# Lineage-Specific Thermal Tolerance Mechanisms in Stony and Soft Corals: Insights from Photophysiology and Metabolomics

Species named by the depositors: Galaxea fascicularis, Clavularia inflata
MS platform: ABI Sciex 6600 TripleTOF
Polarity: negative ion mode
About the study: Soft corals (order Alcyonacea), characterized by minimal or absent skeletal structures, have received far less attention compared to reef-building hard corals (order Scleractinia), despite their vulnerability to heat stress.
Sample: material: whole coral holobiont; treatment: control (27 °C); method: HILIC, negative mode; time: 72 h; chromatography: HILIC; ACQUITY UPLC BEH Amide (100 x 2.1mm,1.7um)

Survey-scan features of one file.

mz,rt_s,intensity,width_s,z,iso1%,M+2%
178.063,169,1.9e3,5,-,-,-
321.093,169,6.7e3,3,-,-,-
359.072,169,5.5e3,9,-,-,-
682.210,169,4.4e3,4,1,65,34
786.172,169,2.7e3,7,1,50,-
373.037,169,2.5e3,7,-,-,-
361.067,169,2.4e3,9,-,-,-
152.935,169,2.4e3,22,-,-,-
582.128,169,2.2e3,3,-,-,-
899.413,169,1.7e3,5,-,-,-
689.125,170,3.4e3,3,1,68,78
698.519,171,7.4e3,4,1,44,-
462.987,171,3.0e3,13,-,-,-
409.982,171,2.9e3,18,1,40,57
355.982,171,2.4e3,18,-,-,-
515.990,171,2.2e3,9,-,-,-
407.986,171,2.2e3,8,-,-,-
838.000,171,2.1e3,9,1,34,-
517.986,171,2.0e3,13,-,-,-
303.978,171,1.9e3,11,-,-,-
382.483,171,1.6e3,9,-,-,-
639.241,171,5.3e3,3,-,-,-
992.553,172,1.1e4,3,-,-,-
133.886,172,3.7e3,17,-,-,-
755.485,172,2.7e3,4,1,40,45
466.228,172,2.4e3,3,-,-,-
764.187,172,1.7e3,7,-,-,-
766.188,173,3.7e3,6,1,32,44
440.178,173,2.7e3,3,-,-,-
193.978,173,2.0e3,24,-,-,-
601.256,173,1.8e3,6,-,-,-
738.421,173,2.5e4,4,1,46,53
505.336,173,1.7e4,4,1,36,-
693.129,173,7.0e3,6,-,-,-
181.061,173,2.0e3,4,-,-,-
652.411,173,1.7e3,3,-,-,-
838.366,173,1.6e3,3,-,-,-
742.451,174,2.8e4,3,1,45,45
528.340,174,8.4e3,2,-,-,-
349.273,174,3.8e3,3,-,-,-
695.132,174,3.7e3,5,1,42,-
706.231,175,1.6e4,6,1,46,-
297.143,175,8.8e3,3,-,-,-
710.390,175,7.9e3,3,1,41,-
683.196,175,5.0e3,3,1,45,-
503.320,175,4.1e3,5,1,29,-
712.229,175,2.8e3,5,-,-,-
713.400,175,2.2e3,5,-,-,-
873.391,175,2.0e3,5,-,-,-
708.229,175,1.9e4,6,1,33,38
716.436,175,1.2e4,3,1,40,33
714.420,175,1.0e4,4,-,-,-
767.409,175,9.6e3,5,1,38,-
993.524,175,9.2e3,4,-,-,-
715.440,175,8.6e3,4,-,-,-
393.110,175,7.4e3,3,-,-,-
696.244,175,6.2e3,4,-,-,-
300.994,175,5.3e3,21,-,-,-
535.280,175,4.9e3,4,-,-,-
765.425,175,4.5e3,5,-,-,-
677.142,175,4.5e3,3,-,-,-
995.520,175,4.3e3,3,-,-,-
640.258,175,3.8e3,8,-,-,-
321.001,175,3.7e3,22,-,-,-
676.145,175,3.7e3,9,-,-,-
331.082,175,3.3e3,9,-,-,-
613.146,175,3.3e3,3,-,-,-
611.235,175,3.3e3,13,-,-,-
537.259,175,3.1e3,4,-,-,-
670.264,175,2.9e3,6,-,-,-
586.259,175,2.8e3,4,-,-,-
302.992,175,2.7e3,11,-,-,-
642.259,175,2.5e3,5,1,59,-
318.008,175,2.2e3,9,-,-,-
320.004,175,2.1e3,6,-,-,-
847.374,175,2.1e3,3,-,-,-
349.091,175,1.9e3,3,-,-,-
429.150,175,1.8e3,3,-,-,-
606.325,176,3.1e4,5,1,30,34
654.288,176,1.8e4,6,1,35,77
327.230,176,9.3e3,4,-,-,-
374.172,176,8.0e3,3,-,-,-
623.348,176,5.5e3,4,-,-,-
1194.674,176,3.6e3,3,1,112,-
718.317,176,3.3e3,3,-,-,-
658.286,176,3.0e3,5,-,-,-
997.645,176,3.0e3,4,1,75,-
672.259,176,2.8e3,6,-,-,-
1193.661,176,2.5e3,3,-,-,-
566.376,176,2.3e3,4,-,-,-
381.188,176,1.9e3,10,-,-,-
613.243,176,1.6e3,6,-,-,-
632.309,177,2.5e4,3,1,33,69
266.102,177,2.4e4,3,-,-,-
594.434,177,1.8e4,4,1,33,-
477.305,177,1.6e4,4,-,-,-
478.319,177,7.5e3,4,-,-,-
590.151,177,5.8e3,4,-,-,-
769.390,177,5.0e3,6,1,54,-
642.418,177,3.9e3,3,-,-,-
